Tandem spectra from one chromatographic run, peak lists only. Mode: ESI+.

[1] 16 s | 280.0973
m/z	84.0503	84.0843	86.1009	104.1105	116.0735	146.9852	148.0046	148.0645	166.0060	166.0882	176.0459	184.0156	221.0209	280.0944
norm. int.	4	4	16	37	5	4	3	4	3	7	3	8	100	8

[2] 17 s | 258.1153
m/z	84.0858	86.1010	98.9881	104.1110	125.0036	129.0053	143.0214	144.1051	147.0186	166.0668	184.0762	195.1167	213.1262	258.1120
norm. int.	23	19	24	62	100	15	11	19	18	11	71	9	8	10

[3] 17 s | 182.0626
m/z	77.0446	91.0589	95.0536	105.0496	107.0537	118.0691	119.0532	120.0595	123.0481	135.0958	136.0784	156.9777	174.9891	182.0612
norm. int.	7	100	45	13	13	8	59	6	44	7	63	21	10	35

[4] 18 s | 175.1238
m/z	70.0710	84.0858	84.9656	98.0625	105.0069	113.0743	116.0739	130.0986	131.0047	131.0238	134.0318	149.0351	159.0806	175.1226
norm. int.	100	7	8	10	9	14	27	18	7	9	7	7	10	7

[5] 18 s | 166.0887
m/z	84.0853	84.9647	91.0603	95.0558	102.9745	105.0484	119.0236	120.0578	120.9845	138.9653	149.0320	156.9780	166.0872
norm. int.	7	100	8	9	11	9	11	5	8	6	7	7	80

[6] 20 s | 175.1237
m/z	70.0706	84.0853	84.9639	98.0636	98.9797	101.0133	105.0076	113.0762	116.0762	130.1006	131.0053	131.0206	149.0157	149.0351
norm. int.	100	13	73	12	17	12	13	16	12	34	14	14	12	13

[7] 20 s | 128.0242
m/z	68.9877	70.0708	84.0849	84.9645	86.9971	96.9926	101.0100	102.9745	105.0076	106.0068	107.0052	123.0178
norm. int.	14	6	13	100	27	7	5	8	35	7	10	14

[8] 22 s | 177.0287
m/z	56.9714	70.0702	84.9640	86.9980	98.0647	98.9789	100.9938	102.9744	105.0065	113.0755	130.1001	131.0071	131.0211	149.0318
norm. int.	13	100	82	24	9	33	9	12	20	25	12	23	33	23

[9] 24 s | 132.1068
m/z	58.0719	69.0758	70.0704	84.0498	84.0852	84.9650	86.1008	86.9988	87.1028	105.0080	132.1040
norm. int.	4	8	7	7	18	14	100	8	7	4	6

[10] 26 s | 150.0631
m/z	68.9871	82.0194	84.0499	86.9968	87.9958	96.9928	100.0276	105.0066	106.0081	110.0133	110.0387	123.0170	128.0227	135.0334
norm. int.	33	20	33	94	18	27	14	100	18	32	20	43	57	27

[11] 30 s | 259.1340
m/z	84.0853	84.9648	86.1003	114.0587	125.0027	130.0525	130.0914	132.1049	142.0534	168.1038	170.0840	195.1161	213.1259	254.0552
norm. int.	100	10	26	11	10	11	13	15	17	14	14	31	39	14

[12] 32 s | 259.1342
m/z	84.0492	84.0848	86.1008	125.0039	130.0532	130.0895	132.1044	142.0534	168.1037	170.0831	184.0764	195.1147	196.1176	213.1268
norm. int.	8	100	19	18	11	13	12	12	14	19	12	51	10	42

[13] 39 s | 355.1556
m/z	84.0849	86.1000	110.0760	130.0926	132.1058	133.1081	134.0504	136.0794	138.0611	144.0662	162.0581	163.0614	238.0074	256.0111
norm. int.	5	61	4	5	100	6	9	8	8	7	65	9	8	7

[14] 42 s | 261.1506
m/z	84.0503	84.0858	86.1007	110.0760	114.0581	130.0533	130.0890	147.0772	148.0641	195.1152	213.1245	215.1433	238.0052	254.0557
norm. int.	20	100	56	14	11	39	21	12	18	37	21	11	13	15

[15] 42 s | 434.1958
m/z	127.0910	129.1074	130.0890	147.1158	162.0569	169.0997	183.1163	201.0720	257.1982	272.1414	323.1584	392.1814	416.1794	434.1903
norm. int.	21	10	11	13	11	40	8	35	9	10	23	16	11	100

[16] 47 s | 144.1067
m/z	84.0857	84.9634	102.0585	104.0506	144.1047
norm. int.	30	8	11	5	100

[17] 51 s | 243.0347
m/z	116.0531	120.0848	134.0636	144.0482	162.0581	163.0619	172.0102	185.0451	190.0194	208.0298	218.0149	226.0425	236.0247	238.0060
norm. int.	7	9	20	8	100	10	8	6	16	22	7	13	7	8

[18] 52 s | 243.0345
m/z	116.0530	134.0626	144.0488	150.0574	151.0619	162.0581	163.0599	172.0094	185.0461	190.0215	208.0305	218.0141	226.0427	236.0255
norm. int.	13	21	14	9	8	100	10	8	7	21	22	8	16	12

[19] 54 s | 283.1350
m/z	74.0657	84.0837	110.0780	120.0843	121.0873	123.0959	135.0335	136.0788	152.0592	153.0446	153.0628	162.0587	165.0564	188.0711
norm. int.	4	4	4	22	4	5	14	16	100	8	6	4	9	4

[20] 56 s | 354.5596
m/z	110.0734	134.0618	162.0586	163.0610	185.0429	199.0409	208.0470	218.0157	219.9957	230.0405	236.0232	238.0049	254.0354	256.0150
norm. int.	6	8	100	8	10	34	64	7	22	7	8	36	11	12

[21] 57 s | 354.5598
m/z	110.0749	162.0583	163.0590	185.0442	190.0209	199.0420	200.0045	208.0467	219.9925	221.0381	230.0420	238.0055	254.0375	256.0153
norm. int.	6	100	12	13	9	30	7	60	18	7	13	29	21	15

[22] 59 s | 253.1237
m/z	84.0852	120.0854	123.0481	134.0621	136.0784	137.0490	149.0740	150.0611	162.0574	178.0529	193.0646	219.9920	234.9544	238.0029
norm. int.	20	36	14	13	33	100	13	20	35	16	13	18	48	24

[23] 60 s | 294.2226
m/z	72.0857	84.0844	107.0531	120.0837	130.0551	136.0765	149.0619	162.0598	206.1194	207.1237	224.0152	252.0125	270.0188	277.1963
norm. int.	10	6	34	10	8	7	12	7	100	10	6	13	14	11

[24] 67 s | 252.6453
m/z	70.0707	84.0852	86.0995	110.0771	120.0844	123.0478	130.0892	136.0759	137.0486	165.0576	176.0757	198.9320	216.9450	234.9530
norm. int.	14	21	11	16	9	8	19	7	48	8	8	19	18	100

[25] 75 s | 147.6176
m/z	72.0855	84.0849	91.0583	95.0553	103.0578	105.0485	107.0526	112.1159	128.0538	133.9818	146.0626
norm. int.	5	10	7	4	5	16	100	5	25	5	5

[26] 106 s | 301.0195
m/z	70.0729	84.0851	108.0717	129.1064	157.1013	169.0669	185.0840	186.0936	187.0964	212.9213	219.0452	221.0611	223.0569	248.9481
norm. int.	9	10	24	16	10	13	43	100	13	11	11	58	16	9

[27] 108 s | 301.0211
m/z	84.0844	107.0630	108.0732	158.0967	175.1232	176.0835	184.0694	185.0851	186.0938	204.0289	219.0448	221.0612	223.0560	263.9080
norm. int.	11	9	22	5	10	5	5	37	100	9	8	67	14	8

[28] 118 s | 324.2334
m/z	72.0849	84.0862	110.0755	137.0623	179.0735	217.0992	236.1310	237.1310	250.1483	258.1377	263.9052	280.2097	307.2071	324.2308
norm. int.	14	8	10	48	8	4	100	11	5	5	4	4	15	6

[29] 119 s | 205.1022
m/z	115.0577	117.0621	118.0686	119.0719	130.0685	132.0842	142.0684	143.0757	144.0835	146.0631	155.0638	159.0943	170.0629	188.0729
norm. int.	17	14	88	6	18	30	23	44	49	100	6	13	17	13

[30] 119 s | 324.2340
m/z	70.0714	72.0852	84.0498	84.0843	110.0746	130.0897	137.0625	138.0645	153.1036	179.0744	236.1302	237.1322	238.0428	307.2032
norm. int.	5	8	5	8	6	5	73	8	7	7	100	11	4	20

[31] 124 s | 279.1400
m/z	70.0711	86.1011	91.0584	116.0741	119.0528	120.0539	120.0828	123.0813	130.0906	134.0636	136.0792	169.9332	212.9206	235.1464
norm. int.	10	7	10	30	12	7	7	7	7	11	100	7	8	17

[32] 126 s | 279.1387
m/z	72.0868	84.0836	91.0580	116.0746	119.0528	120.0811	123.0840	134.0618	136.0783	137.0808	169.9335	186.9375	235.1483	235.9528
norm. int.	7	10	24	19	28	7	8	7	100	6	10	7	9	8

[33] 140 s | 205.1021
m/z	91.0582	115.0578	117.0617	118.0686	130.0684	132.0843	142.0681	143.0756	144.0835	146.0632	147.0667	159.0950	170.0629	188.0732
norm. int.	8	22	16	100	19	32	25	49	44	96	7	17	20	15

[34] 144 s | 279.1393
m/z	70.0701	91.0591	100.0795	110.0750	116.0742	118.0697	118.0896	119.0531	120.0839	123.0826	136.0789	137.0814	169.9359	231.0200
norm. int.	8	14	22	4	25	3	12	15	7	11	100	5	4	3

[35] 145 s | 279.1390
m/z	70.0705	84.0855	91.0583	100.0781	110.0739	116.0739	118.0895	119.0519	120.0843	122.0735	123.0826	136.0791	137.0823	156.0813
norm. int.	9	5	13	9	6	33	11	21	13	4	12	100	4	4

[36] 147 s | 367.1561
m/z	84.0862	130.0672	132.0832	144.0837	146.0635	156.0828	159.0937	170.0639	183.0943	188.0729	218.0672	229.0980	258.1140	332.1160
norm. int.	16	31	25	51	83	33	18	15	16	100	19	37	20	33

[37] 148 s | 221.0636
m/z	84.0863	86.0991	107.0637	108.0717	109.0752	110.0758	158.0722	159.0817	169.0640	170.0724	185.0853	186.0933	187.0932	221.0617
norm. int.	4	4	29	82	4	4	4	5	5	4	80	100	7	23

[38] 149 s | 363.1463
m/z	86.0401	86.1008	110.0746	129.1066	136.0784	144.0838	146.0631	156.0821	188.0756	229.0977	260.1053	278.1174	304.0945	305.0944
norm. int.	14	14	17	12	9	17	10	10	19	14	29	46	100	16

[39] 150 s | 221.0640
m/z	84.0867	107.0645	108.0717	109.0698	120.0842	130.0691	130.0920	168.0584	169.0672	170.0749	185.0853	186.0928	187.0963	221.0612
norm. int.	3	29	70	4	6	4	3	6	13	8	82	100	8	41

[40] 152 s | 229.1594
m/z	69.0753	70.0705	72.0851	84.0862	86.1009	110.0759	111.0788	116.0743	117.0784	120.0818	130.0680	130.0912	159.0985	175.1222
norm. int.	6	33	11	8	85	10	4	100	6	4	6	8	5	9

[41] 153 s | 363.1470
m/z	86.0393	110.0740	113.0751	140.0742	144.0828	150.0591	176.0728	232.1107	260.1043	261.1081	278.1158	279.1150	304.0945	305.0981
norm. int.	11	7	5	4	4	5	4	7	28	6	41	5	100	13

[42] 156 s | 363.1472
m/z	86.0403	86.1001	110.0751	113.0758	120.0830	129.1071	130.0892	136.0782	140.0740	156.0791	260.1049	278.1157	304.0954	305.0989
norm. int.	16	15	15	7	12	7	14	9	7	8	24	30	100	12

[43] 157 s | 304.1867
m/z	74.0654	84.0843	85.0332	86.1009	100.0797	102.0950	115.0787	123.1209	125.0631	132.1052	136.0803	143.0735	145.1004	302.1997
norm. int.	24	31	41	36	70	100	27	35	83	29	51	23	63	23

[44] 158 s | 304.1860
m/z	85.0326	86.1003	97.0689	100.0792	102.0950	110.0742	115.0784	125.0630	132.1049	136.0787	137.1102	143.0735	145.1008	146.0843
norm. int.	53	29	29	100	54	27	28	83	38	48	26	35	72	28

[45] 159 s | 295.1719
m/z	70.0698	84.0854	86.1010	107.0540	110.0745	120.0836	123.0475	129.1062	130.0909	136.0790	137.0623	147.1141	165.0574	209.0422
norm. int.	29	32	100	16	21	19	14	16	37	75	39	23	32	22

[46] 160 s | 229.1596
m/z	70.0702	72.0857	84.0858	86.1006	116.0740	117.0778	120.0836	132.1059
norm. int.	25	19	5	44	100	4	2	2

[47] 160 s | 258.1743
m/z	70.0705	72.0847	84.0488	86.1005	101.0751	110.0736	116.0745	138.0943	155.1210	158.0962	175.1220	182.1313	183.1156	200.1423
norm. int.	14	15	41	66	17	14	30	42	21	42	63	25	100	18

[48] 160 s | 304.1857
m/z	84.0859	85.0324	86.1012	100.0792	110.0748	115.0783	125.0631	132.1048	137.1107	143.0735	145.1002	146.0826	227.0930	264.2076
norm. int.	20	71	30	70	39	26	100	22	30	39	55	24	28	19

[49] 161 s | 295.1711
m/z	72.0849	84.0858	86.1006	107.0534	110.0737	120.0845	123.0463	129.1054	130.0904	136.0794	137.0614	147.1163	165.0586	236.1262
norm. int.	11	33	100	16	14	15	12	28	38	39	17	26	16	10

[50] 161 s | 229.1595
m/z	69.0753	70.0704	72.0858	84.0859	86.1008	116.0741	117.0764
norm. int.	2	29	23	3	54	100	3

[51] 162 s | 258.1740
m/z	70.0704	72.0862	84.0492	86.1009	116.0738	129.0703	130.0996	138.0945	155.1209	158.0962	175.1224	182.1319	183.1165	200.1430
norm. int.	22	28	53	68	42	14	18	74	37	52	72	36	100	24

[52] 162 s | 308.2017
m/z	84.0846	86.1007	110.0747	137.1108	138.1137	220.1845	221.1676	222.1960	262.1933	264.2096	265.2147	266.1881	267.1937	308.1987
norm. int.	5	5	4	64	6	7	26	5	10	42	6	22	4	100

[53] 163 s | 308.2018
m/z	84.0857	137.1106	138.1135	205.1714	220.1832	221.1676	222.1700	222.1988	262.1943	264.2096	265.2129	266.1887	290.1870	308.1990
norm. int.	4	74	7	4	8	32	4	4	12	50	7	26	4	100

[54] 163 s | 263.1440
m/z	70.0704	72.0861	84.0488	84.0847	86.1008	110.0755	120.0842	130.0900	136.0782	137.0630	142.0688	144.0836	170.0628	188.0737
norm. int.	30	11	11	17	16	13	32	14	15	100	13	10	31	14

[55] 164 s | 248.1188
m/z	129.0729	137.0635	151.0496	156.0847	182.0666	202.0749	203.0808	214.0735	215.0824	216.0898	217.0993	218.1060	230.1062	248.1164
norm. int.	10	11	10	25	12	39	12	15	63	15	47	15	84	100

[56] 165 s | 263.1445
m/z	70.0702	84.0491	84.0846	86.1012	107.0528	110.0740	120.0843	130.0900	136.0798	137.0627	142.0673	144.0828	170.0627	188.0738
norm. int.	51	12	14	15	13	26	42	17	22	100	18	12	62	18

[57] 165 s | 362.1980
m/z	74.0656	86.1010	102.0589	132.1057	136.0792	140.0732	158.0835	159.0799	168.0692	185.0953	197.1309	203.1055	231.1002	243.1364
norm. int.	14	29	19	34	16	49	25	14	15	25	19	100	14	31

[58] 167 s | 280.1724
m/z	70.0699	84.0852	86.1010	107.0527	109.0804	110.0751	121.0815	136.0785	137.0627	175.1259	177.1408	192.1515	193.1361	238.1572
norm. int.	15	28	33	18	29	17	17	38	100	75	20	15	77	17

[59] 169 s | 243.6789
m/z	72.0852	84.0850	86.1016	134.1001	144.0487	160.0428	162.0581	175.1219	188.0361	202.0196	210.0458	220.0293	236.0269	238.0406
norm. int.	27	19	37	22	17	19	100	32	48	20	29	23	20	34

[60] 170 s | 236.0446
m/z	105.0608	116.0530	133.0552	134.0637	135.0347	144.0475	146.0272	160.0433	161.0504	162.0581	163.0601	176.0737	178.0530	210.0466
norm. int.	10	8	49	15	8	12	8	13	100	83	8	21	53	7

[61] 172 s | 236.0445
m/z	105.0612	116.0530	133.0552	134.0639	144.0481	161.0499	162.0582	163.0606	176.0725	178.0536	202.0207	210.0475	220.0296	228.0567
norm. int.	8	10	24	17	21	45	100	6	10	22	9	16	9	7

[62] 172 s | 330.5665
m/z	162.0582	163.0616	190.0531	192.0362	202.0205	210.0470	220.0307	228.0567	238.0412	246.0099	254.0363	256.0519	264.0206	282.0307
norm. int.	100	9	5	5	8	7	10	6	13	8	7	12	18	34

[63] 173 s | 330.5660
m/z	162.0580	163.0612	190.0523	202.0200	210.0466	220.0304	228.0568	238.0409	246.0096	254.0349	256.0512	264.0204	282.0302	300.0409
norm. int.	100	10	5	7	8	10	5	12	9	6	12	18	32	5

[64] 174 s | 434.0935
m/z	162.0579	163.0608	190.0524	208.0629	230.0448	231.0478	238.0414	246.0094	256.0516	264.0200	282.0303	283.0345	300.0401
norm. int.	56	5	10	12	100	6	3	5	3	15	27	4	4

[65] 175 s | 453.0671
m/z	86.1004	110.0759	129.1048	162.0581	208.0637	220.0303	238.0400	245.1881	246.0126	256.0513	264.0207	282.0304	283.0329	300.0423
norm. int.	38	9	10	49	13	9	13	51	26	14	50	100	12	16

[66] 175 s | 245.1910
m/z	86.1008	116.0533	120.0850	134.0636	144.0474	162.0582	174.0253	192.0376	202.0211	210.0471	220.0308	228.0551	236.0260	238.0405
norm. int.	29	10	5	10	15	100	7	8	15	17	17	10	9	17

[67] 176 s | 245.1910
m/z	69.0754	84.0847	86.1007	116.0535	134.0634	144.0476	155.1205	162.0582	192.0367	202.0213	210.0470	220.0310	228.0564	238.0401
norm. int.	8	8	79	9	12	17	9	100	10	12	16	22	12	18

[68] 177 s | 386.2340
m/z	110.0751	120.0849	130.0899	136.0797	147.1180	156.0807	162.0590	173.1308	175.1238	229.1561	338.2086	340.2243	384.2138	386.2301
norm. int.	69	25	19	18	14	41	20	14	11	16	36	45	40	100

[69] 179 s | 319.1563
m/z	132.0474	134.0631	150.0581	151.1260	231.0788	233.1415	259.1204	260.1245	277.1314	278.1345	278.2235	284.1145	302.1267	319.1518
norm. int.	8	6	8	7	30	9	35	6	100	14	5	17	32	10

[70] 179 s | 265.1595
m/z	70.0711	72.0857	103.0580	116.0742	120.0841	121.0875	137.0637	145.0315	149.0628	166.0875	177.0592	221.0567	247.0748
norm. int.	4	11	10	18	100	10	2	8	3	5	9	4	3

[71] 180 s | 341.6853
m/z	86.1007	102.0584	110.0749	111.0770	156.0798	162.0584	178.0530	207.0889	221.1060	249.1015	253.0940	295.0997	306.1195	324.1310
norm. int.	18	6	100	6	7	12	9	7	8	6	9	7	12	13

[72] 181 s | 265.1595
m/z	70.0704	72.0860	86.1011	103.0582	110.0738	116.0745	120.0842	121.0879	145.0311	166.0900	177.0586
norm. int.	5	13	2	12	2	21	100	9	4	4	5

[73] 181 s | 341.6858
m/z	86.1005	110.0749	116.0745	120.0850	156.0800	162.0587	178.0530	207.0901	221.1086	252.1135	253.0965	267.1118	306.1203	324.1317
norm. int.	23	100	6	6	7	12	11	6	7	6	6	7	12	12

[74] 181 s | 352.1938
m/z	84.0853	86.1012	110.0753	120.0858	129.1073	130.0890	136.0788	143.1206	165.0571	182.0836	239.1082	248.1412	306.2162	350.2131
norm. int.	20	100	29	17	33	22	66	29	31	34	18	28	17	25

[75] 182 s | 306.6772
m/z	70.0706	84.0844	86.1013	110.0746	112.0899	128.0735	130.0670	130.0896	137.0627	146.0637	156.0815	170.0993	175.1228	264.2078
norm. int.	100	24	49	61	75	23	25	24	32	24	23	83	24	47

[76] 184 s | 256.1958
m/z	84.0860	94.0699	96.0840	108.0847	120.0834	122.1005	124.1157	198.1510	220.1714	221.1753	225.0566	238.1820	239.1853	256.1931
norm. int.	3	4	4	4	3	2	3	2	42	5	5	68	9	100

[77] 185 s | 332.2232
m/z	72.0858	86.1008	101.0749	105.0608	120.0843	128.1105	129.1044	132.0475	133.0526	146.0626	173.1314	188.0724	244.1095	330.1204
norm. int.	12	12	13	23	10	24	10	80	10	10	100	20	29	35

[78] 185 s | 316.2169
m/z	72.0863	86.1011	102.0951	110.0742	115.0432	116.0740	123.1204	130.0907	159.1154	173.1305	239.1519	259.1203	277.1317	316.2123
norm. int.	13	22	100	20	16	13	34	14	40	17	18	14	14	15

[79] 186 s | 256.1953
m/z	82.0699	84.0853	96.0846	108.0864	110.0750	112.1154	120.0837	199.0778	220.1714	221.1772	225.0548	238.1824	239.1856	256.1931
norm. int.	3	6	5	4	8	5	7	7	39	5	14	70	9	100

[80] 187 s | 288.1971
m/z	72.0856	84.0857	86.1003	110.0750	129.1056	132.1052	143.1203	156.0823	168.0842	170.0996	180.0833	182.0977	189.1256	216.1034
norm. int.	44	21	66	32	45	61	35	26	33	100	22	20	25	26

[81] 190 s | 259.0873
m/z	84.0858	103.0580	110.0742	116.0751	120.0843	170.0748	188.0836	189.0887	214.0632	215.0627	216.0780	232.0736	234.1252	259.0851
norm. int.	12	12	12	9	72	33	89	11	93	12	17	81	21	100

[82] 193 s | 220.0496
m/z	107.0525	117.0615	128.0530	130.0699	132.0477	145.0549	146.0633	147.0665	160.0810	184.0102	186.0274	192.0152	202.0193	204.0370
norm. int.	14	11	42	11	11	7	100	10	7	14	7	7	32	7

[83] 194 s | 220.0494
m/z	107.0532	110.0753	117.0602	118.0674	128.0529	130.0679	132.0476	145.0556	146.0635	147.0662	160.0793	184.0100	186.0276	202.0189
norm. int.	21	11	14	10	33	19	15	17	100	11	24	13	13	26

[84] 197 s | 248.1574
m/z	84.0854	91.0583	107.0532	112.1155	113.0748	119.0523	120.0612	131.0527	155.1210	197.0994	207.0822	210.0701	225.0932	226.0963
norm. int.	16	10	18	25	13	8	9	11	57	6	7	16	100	16

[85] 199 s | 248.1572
m/z	84.0852	91.0584	103.0582	107.0530	112.1156	113.0746	119.0524	120.0601	131.0521	155.1212	182.0747	210.0698	225.0932	226.0961
norm. int.	13	10	7	12	22	11	7	8	10	62	7	14	100	14

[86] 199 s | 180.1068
m/z	91.0586	92.0536	93.0599	106.0690	107.0891	115.0582	117.0718	118.0689	119.0756	120.0477	132.0834	134.0997	152.1100	153.1126
norm. int.	7	65	6	7	7	11	9	9	15	31	7	29	100	6

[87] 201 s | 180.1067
m/z	65.0437	91.0585	92.0533	93.0594	106.0685	107.0895	115.0580	117.0735	118.0690	119.0759	120.0478	132.0839	134.0994	152.1100
norm. int.	8	11	72	5	9	6	10	9	10	15	14	9	32	100

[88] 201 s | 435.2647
m/z	84.0852	86.1008	110.0759	120.0845	129.1068	147.1157	173.1318	185.1673	187.1454	199.1114	204.1393	215.1416	227.1044	318.1769
norm. int.	33	91	31	100	46	37	35	69	34	55	35	39	59	30

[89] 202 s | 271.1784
m/z	84.0853	107.0531	112.1157	113.0745	129.1421	135.0473	148.0548	150.0706	151.0776	155.1212	163.0786	165.0935	191.0730	206.1202
norm. int.	19	100	37	12	9	17	8	54	11	48	22	19	41	12

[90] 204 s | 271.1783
m/z	84.0853	107.0528	108.0564	112.1156	113.0745	121.0683	135.0472	150.0703	151.0757	155.1213	163.0785	165.0946	191.0728	206.1200
norm. int.	23	100	10	34	12	17	20	47	9	46	16	17	36	12

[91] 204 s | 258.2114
m/z	70.0693	81.0745	95.0902	109.1066	110.0734	222.1866	223.1911	240.1979	241.2017	258.2088
norm. int.	3	4	5	2	4	33	2	100	10	33

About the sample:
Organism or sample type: Mus musculus
Instrument: impact
Preparation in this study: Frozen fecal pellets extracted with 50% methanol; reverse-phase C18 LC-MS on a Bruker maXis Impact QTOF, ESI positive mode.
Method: LC-MS C18 positive ESI, maXis Impact
Treatment: uninfected control
Time: day 10 post-infection
Infection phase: post
Extract: 50% methanol
Health: healthy
Latitude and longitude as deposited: 32.84 N, 117.26 W
Material: feces
MassIVE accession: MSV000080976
